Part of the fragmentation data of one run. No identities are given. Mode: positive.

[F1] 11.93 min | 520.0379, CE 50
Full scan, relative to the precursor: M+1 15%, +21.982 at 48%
major: 57.0125	131.0584	272.9717	367.9116	405.7181	457.2408	494.2447

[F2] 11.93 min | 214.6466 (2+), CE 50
moderate: 58.7091	61.0540	67.0542	102.4708	124.6837	160.2912	174.6914	317.0242	357.2540
major: 76.4355	84.0809	152.0707	294.2219

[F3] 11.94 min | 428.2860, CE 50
moderate: 95.1045	124.9286	203.8331
major: 70.0655	136.9313	181.8408	272.9703	428.2849

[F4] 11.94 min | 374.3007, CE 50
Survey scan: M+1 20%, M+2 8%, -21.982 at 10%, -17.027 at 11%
major: 52.6551	102.7642	217.9876

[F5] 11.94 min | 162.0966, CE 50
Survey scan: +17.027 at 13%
minor: 86.0662	98.0618	100.0774	102.1400
moderate: 87.0739
major: 115.0880

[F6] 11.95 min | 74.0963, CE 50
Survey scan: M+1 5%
moderate: 46.0651
major: 74.0964

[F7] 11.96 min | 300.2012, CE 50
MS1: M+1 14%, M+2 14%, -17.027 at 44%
major: 64.0918	102.0182	176.9004	181.9494	184.1332	195.2392	231.0173	247.0187	254.0605	256.8303	278.2631	284.7900	292.9849	296.7128

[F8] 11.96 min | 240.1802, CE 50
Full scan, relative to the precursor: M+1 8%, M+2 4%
major: 60.4069	63.7116	73.7743	93.7364	138.1793	158.7386	205.4181

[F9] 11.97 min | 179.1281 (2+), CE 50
moderate: 67.0543	70.0652	85.0647	92.0780	96.0806	124.0756	147.6123	152.0704	183.1497	228.1703	229.1546	340.2245
major: 84.0807	179.1286

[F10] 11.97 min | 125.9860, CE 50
moderate: 44.1170	61.4476
major: 40.6137	84.9597	90.7473	104.2589	108.0443

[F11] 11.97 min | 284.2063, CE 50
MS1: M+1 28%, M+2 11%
major: 52.0969	68.9209	84.5076	103.8085	253.3704

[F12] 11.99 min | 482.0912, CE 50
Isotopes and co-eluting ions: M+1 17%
major: 68.5543	74.3348	76.8640	79.3068	94.2823	155.9463	180.8204

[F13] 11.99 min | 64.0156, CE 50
major: 40.8553	47.2451	47.9192	48.3679	61.4031	61.4068

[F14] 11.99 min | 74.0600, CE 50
major: 46.0651

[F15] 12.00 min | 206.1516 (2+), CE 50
minor: 59.0728	60.0807	98.0965	128.1072	138.0915	183.1491	184.1568	240.2078	241.1541	253.7304
moderate: 58.0650	70.0651	84.0806
major: 206.1519

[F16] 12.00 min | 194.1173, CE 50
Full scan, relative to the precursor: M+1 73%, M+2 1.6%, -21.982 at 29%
minor: 54.0009
moderate: 58.0653	107.0490
major: 135.0441	194.1168

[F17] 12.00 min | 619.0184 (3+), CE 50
major: 198.3537	297.3954	312.7046

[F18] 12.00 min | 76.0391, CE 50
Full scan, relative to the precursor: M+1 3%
major: 76.0392

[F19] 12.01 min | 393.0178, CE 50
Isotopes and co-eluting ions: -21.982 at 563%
moderate: 256.9766
major: 81.0398	142.9481	181.0101	305.7693

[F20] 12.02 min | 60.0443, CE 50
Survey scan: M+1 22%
minor: 42.0338	56.3105
moderate: 43.0178
major: 60.0443

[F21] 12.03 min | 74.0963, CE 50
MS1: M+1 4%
moderate: 46.0650
major: 74.0964

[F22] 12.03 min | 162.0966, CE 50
minor: 86.0662	98.0615	100.0771
moderate: 87.0737	162.0969
major: 115.0880

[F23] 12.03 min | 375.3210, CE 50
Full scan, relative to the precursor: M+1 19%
major: 60.3812	61.6324	65.4438	75.7399	97.3160	195.6644	219.9129	222.6299	304.1444

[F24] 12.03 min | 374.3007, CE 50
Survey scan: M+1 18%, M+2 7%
major: 60.3331	99.7797	114.0493	333.0608	355.6961

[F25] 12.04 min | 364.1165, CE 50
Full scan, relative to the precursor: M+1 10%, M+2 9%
major: 58.0033	65.1690	74.2147	77.4528	96.1135

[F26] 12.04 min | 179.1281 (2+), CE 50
moderate: 63.4278	66.3750	67.0544	67.3503	70.0652	88.5077	92.0785	147.6123	152.0714	179.1280	194.7141	228.1701
major: 84.0809

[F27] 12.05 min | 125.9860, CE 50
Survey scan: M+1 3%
moderate: 80.0496
major: 84.9598	108.0447

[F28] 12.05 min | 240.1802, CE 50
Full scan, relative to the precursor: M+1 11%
moderate: 53.8593
major: 55.1350	102.1598	140.3651	166.0283	168.0457

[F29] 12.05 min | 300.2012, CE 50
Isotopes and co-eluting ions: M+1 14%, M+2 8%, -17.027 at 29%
major: 62.8344	83.4107	196.5416	217.9536	221.2103

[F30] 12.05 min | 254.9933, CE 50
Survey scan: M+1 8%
major: 85.0042	99.8589	155.9991	164.9989	183.0101	203.0943

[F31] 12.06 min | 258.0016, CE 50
moderate: 156.9912	168.9910	209.0327
major: 168.0071

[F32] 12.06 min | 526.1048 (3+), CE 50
major: 150.6609	152.7682	156.5714	312.2646	326.0857	397.7299	559.9850	629.9554	889.7692	1128.5868	1302.7670	1504.7461	1522.4865	1566.0360

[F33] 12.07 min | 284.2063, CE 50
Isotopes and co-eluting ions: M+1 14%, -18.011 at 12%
major: 65.1178	77.3368	78.4115	110.2163	213.2094

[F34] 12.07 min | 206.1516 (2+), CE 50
minor: 59.0731	64.8738	115.9875	138.0910	141.2266	177.1513	184.1564	240.1718	241.1546
moderate: 58.0651	60.0807	70.0650	84.0806
major: 206.1519

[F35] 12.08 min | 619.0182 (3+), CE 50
major: 185.1644	195.6785	226.1896	306.6169	343.1235	344.4678	473.4486	571.8795	838.5687	857.2178	922.6693	945.3334	1084.9054	1173.2072

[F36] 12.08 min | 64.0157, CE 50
major: 58.3636	59.4246	62.1003

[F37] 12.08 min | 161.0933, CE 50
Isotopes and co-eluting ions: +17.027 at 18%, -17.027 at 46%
moderate: 90.0507	115.0883	161.0935
major: 114.0846

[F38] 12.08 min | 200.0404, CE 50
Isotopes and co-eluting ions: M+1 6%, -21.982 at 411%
moderate: 77.3865
major: 200.0401

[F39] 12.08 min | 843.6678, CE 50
major: 108.0521	110.0710	173.0929	628.9424

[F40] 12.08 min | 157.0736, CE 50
minor: 82.0530	83.0608	84.0578	94.0481	96.0637	114.0915
moderate: 84.0635	110.0711
major: 111.0750

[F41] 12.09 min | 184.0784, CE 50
moderate: 86.0965	97.9125
major: 72.0809	113.1077	184.0753

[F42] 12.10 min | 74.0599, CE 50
minor: 74.0600
major: 46.0651

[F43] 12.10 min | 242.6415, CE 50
moderate: 70.0043	123.0968	195.1494
major: 58.0652	84.0809	88.0397

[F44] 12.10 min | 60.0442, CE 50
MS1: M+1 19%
minor: 42.0337
moderate: 43.0178
major: 60.0443

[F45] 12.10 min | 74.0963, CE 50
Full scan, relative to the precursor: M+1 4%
moderate: 46.0651
major: 74.0964

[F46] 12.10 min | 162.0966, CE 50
minor: 86.0659	98.0614	100.0770
moderate: 87.0737	162.0968
major: 115.0880

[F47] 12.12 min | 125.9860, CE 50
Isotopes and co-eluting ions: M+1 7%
major: 84.9595	92.1300	108.0450

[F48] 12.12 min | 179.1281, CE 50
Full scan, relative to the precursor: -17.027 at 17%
moderate: 43.4615	47.5216	48.8556	80.6562	81.4217
major: 67.0547	84.0808	122.0060

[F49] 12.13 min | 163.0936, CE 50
moderate: 68.2197	74.1648
major: 116.0853

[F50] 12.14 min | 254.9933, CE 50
major: 70.9846	92.0761	155.9990	164.9985	183.0097

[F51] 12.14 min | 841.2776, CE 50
moderate: 129.1015	292.3194	438.8588
major: 110.0716

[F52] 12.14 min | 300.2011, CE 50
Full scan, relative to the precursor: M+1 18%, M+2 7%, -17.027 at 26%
major: 53.5424	58.1206	70.1689	72.4504	74.7138	128.3121	203.8205

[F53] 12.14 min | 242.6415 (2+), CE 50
moderate: 56.9637	74.0239	134.0452	153.6127	238.8624	240.1717	242.6410	276.0432	306.2185	359.0586	369.2494
major: 58.0651	84.0807	88.0391

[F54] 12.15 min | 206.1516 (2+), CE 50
minor: 52.9075	60.0808	67.6191	92.1152	184.1566	188.2540	390.4396
moderate: 58.0650	70.0652	84.0807	241.1558
major: 206.1522

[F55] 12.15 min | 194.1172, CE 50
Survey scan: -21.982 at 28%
moderate: 58.0653	107.0493	161.0638
major: 135.0442	194.1171

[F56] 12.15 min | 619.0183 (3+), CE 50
major: 185.1657	189.2009	200.8067	412.5705	1568.0564

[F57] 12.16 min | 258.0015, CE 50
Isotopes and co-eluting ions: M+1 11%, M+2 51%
moderate: 184.5561	228.4313
major: 168.0067

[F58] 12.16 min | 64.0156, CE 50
major: 40.4507	40.9540	41.0066	41.0103	43.3810	44.6710	52.8872	53.7788	53.9237	54.7534	56.4100	57.4656	59.8255	60.9778

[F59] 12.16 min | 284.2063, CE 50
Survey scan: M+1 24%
major: 69.9445	121.0962	167.1364	279.7346

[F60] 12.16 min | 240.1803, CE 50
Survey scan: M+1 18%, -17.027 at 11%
moderate: 184.0714
major: 166.0282	168.0431	218.9480

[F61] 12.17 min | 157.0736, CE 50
minor: 70.0654	83.0608	84.0640	96.0639	122.1274
moderate: 94.0485	110.0712
major: 111.0752

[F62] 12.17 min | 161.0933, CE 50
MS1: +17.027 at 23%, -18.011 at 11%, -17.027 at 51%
moderate: 42.2064	42.3924	44.8235	58.4273	115.0880
major: 114.0848

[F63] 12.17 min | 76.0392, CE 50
moderate: 47.3443
major: 76.0391

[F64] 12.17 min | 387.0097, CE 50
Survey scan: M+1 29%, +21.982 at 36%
major: 115.6640	272.3971

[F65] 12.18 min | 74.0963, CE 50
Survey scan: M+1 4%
moderate: 46.0651
major: 74.0964

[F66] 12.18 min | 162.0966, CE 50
minor: 86.0658	98.0614	100.0770
moderate: 87.0737	162.0969
major: 115.0880

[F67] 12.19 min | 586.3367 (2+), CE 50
major: 122.5134	124.9370	125.8485	126.0419	171.2110	222.9152	317.7972

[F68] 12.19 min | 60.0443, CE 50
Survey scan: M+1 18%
minor: 42.0338
moderate: 43.0178
major: 60.0443

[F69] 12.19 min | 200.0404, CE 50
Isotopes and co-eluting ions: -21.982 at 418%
major: 46.2960	62.7238	98.7248	119.2505

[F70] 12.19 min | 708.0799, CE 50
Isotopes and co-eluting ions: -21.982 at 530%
major: 82.1013	99.0124	124.9369	204.9029	222.9156	225.2289

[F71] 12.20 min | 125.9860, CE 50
moderate: 40.7482	59.1178	65.7974	82.3983
major: 59.5683	84.9600	108.0447

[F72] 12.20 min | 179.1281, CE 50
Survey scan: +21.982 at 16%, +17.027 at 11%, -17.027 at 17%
major: 45.9707	85.0333	138.1842	151.0551

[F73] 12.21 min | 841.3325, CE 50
moderate: 314.1896	443.1712	662.8776
major: 110.0714

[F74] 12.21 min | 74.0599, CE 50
minor: 74.0603
major: 46.0650

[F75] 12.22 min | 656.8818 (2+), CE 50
major: 152.6160	169.1217	169.6255	171.6752	185.1640	340.1548	490.2696	892.0167

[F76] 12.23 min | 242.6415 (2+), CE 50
moderate: 67.0543	74.0237	134.0448	153.6122	185.1285	195.1491	306.2191	351.2384	369.2500
major: 58.0651	84.0807	88.0392	240.1707	242.6417

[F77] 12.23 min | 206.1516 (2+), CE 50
minor: 53.2220	63.7845	64.2383	94.7337	95.3575	184.1566	221.0332	224.6266
moderate: 58.0650	60.0810	70.0651	84.0808	241.1557
major: 206.1516

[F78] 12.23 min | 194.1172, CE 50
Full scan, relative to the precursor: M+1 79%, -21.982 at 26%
minor: 131.0400
moderate: 58.0652	107.0494
major: 135.0438	194.1171

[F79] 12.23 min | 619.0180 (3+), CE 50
major: 169.5565	178.7662	201.2758	340.2167	1157.6766

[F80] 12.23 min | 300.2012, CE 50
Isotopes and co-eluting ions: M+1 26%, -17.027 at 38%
major: 50.4705	63.4917	66.2505	73.9812	108.8430	133.4118	176.4352

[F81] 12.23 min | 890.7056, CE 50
moderate: 120.0808	122.8762	129.1024	294.6782	380.4667	558.2761
major: 110.0716

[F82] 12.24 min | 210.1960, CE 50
major: 57.4554	94.9811	101.5132	108.8044	115.8361	133.4456	139.1232

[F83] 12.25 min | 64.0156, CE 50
major: 42.9144	47.7750

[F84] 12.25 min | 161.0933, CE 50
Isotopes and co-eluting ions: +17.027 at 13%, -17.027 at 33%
moderate: 115.0881	142.9364	161.0946
major: 114.0850

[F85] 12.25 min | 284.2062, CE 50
major: 60.7789	82.4391	191.0152

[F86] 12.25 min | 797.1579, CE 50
major: 84.0806	110.0713	493.8147

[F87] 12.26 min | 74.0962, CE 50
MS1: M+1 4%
minor: 46.0650
major: 74.0964

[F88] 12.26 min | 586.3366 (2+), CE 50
major: 129.1023	178.5055	179.5967	185.1648	256.1325	550.6928	641.9457

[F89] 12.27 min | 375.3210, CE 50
major: 70.0651	70.1938	70.1983	136.3070	196.4723	316.2911

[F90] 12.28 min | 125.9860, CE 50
major: 51.7663	52.4671	86.3183	94.9469	108.0445

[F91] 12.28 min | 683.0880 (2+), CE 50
major: 204.3269	204.3943	312.3274	314.8719	539.0900	617.2627

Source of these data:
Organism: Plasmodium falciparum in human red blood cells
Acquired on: Thermo Orbitrap Exploris 240
Material: red blood cells
Strain: PfD7-GFP
Health: infected
Time: 8 h
Dose: 41 µM
Sample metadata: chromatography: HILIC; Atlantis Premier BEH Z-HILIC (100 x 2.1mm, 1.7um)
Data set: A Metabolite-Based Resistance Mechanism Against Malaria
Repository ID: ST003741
